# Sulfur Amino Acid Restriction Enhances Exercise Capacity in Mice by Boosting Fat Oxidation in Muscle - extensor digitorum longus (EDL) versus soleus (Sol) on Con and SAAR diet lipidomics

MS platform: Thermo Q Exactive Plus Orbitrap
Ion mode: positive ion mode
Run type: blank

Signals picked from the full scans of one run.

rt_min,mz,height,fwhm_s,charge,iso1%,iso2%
20.36,934.879,1.0e5,36,-,-,-
20.36,881.755,9.9e4,7,-,-,-
20.36,392.227,8.1e4,21,-,-,-
20.36,680.703,7.8e4,20,-,-,-
20.36,277.179,7.1e4,15,-,-,-
20.36,476.284,6.7e4,31,-,-,-
20.36,453.224,5.8e4,17,-,-,-
20.38,639.580,9.6e4,22,-,-,-
20.38,760.525,7.9e4,8,-,-,-
20.41,448.253,6.2e4,42,-,-,-
20.43,930.847,2.0e5,13,1,66,-
20.43,907.771,1.5e5,13,-,-,-
20.43,772.613,8.5e4,17,-,-,-
20.43,603.534,7.1e4,6,-,-,-
20.45,986.907,1.0e5,7,-,-,-
20.45,805.722,9.2e4,31,-,-,-
20.45,488.395,7.4e4,39,-,-,-
20.48,640.602,8.8e4,7,-,-,-
20.50,460.289,7.8e4,15,-,-,-
20.50,400.320,7.1e4,8,-,-,-
20.50,795.707,6.6e4,27,-,-,-
20.50,811.496,5.9e4,17,-,-,-
20.53,634.649,2.0e5,15,1,51,-
20.53,608.633,1.4e5,20,-,-,-
20.53,707.028,9.4e4,42,-,-,-
20.53,591.606,8.5e4,20,-,-,-
20.53,684.577,7.7e4,41,-,-,-
20.53,420.264,6.6e4,10,-,-,-
20.53,451.302,6.0e4,18,-,-,-
20.55,546.363,6.7e4,7,-,-,-
20.55,538.358,6.3e4,14,-,-,-
20.55,372.346,6.2e4,17,-,-,-
20.55,538.314,6.2e4,13,-,-,-
20.55,610.184,5.4e4,17,-,-,-
20.57,671.342,7.4e4,13,-,-,-
20.57,441.154,7.3e4,15,-,-,-
20.60,928.832,8.1e4,8,-,-,-
20.60,590.390,6.2e4,21,-,-,-
20.60,976.998,6.0e4,11,-,-,-
20.62,479.283,6.1e4,15,-,-,-
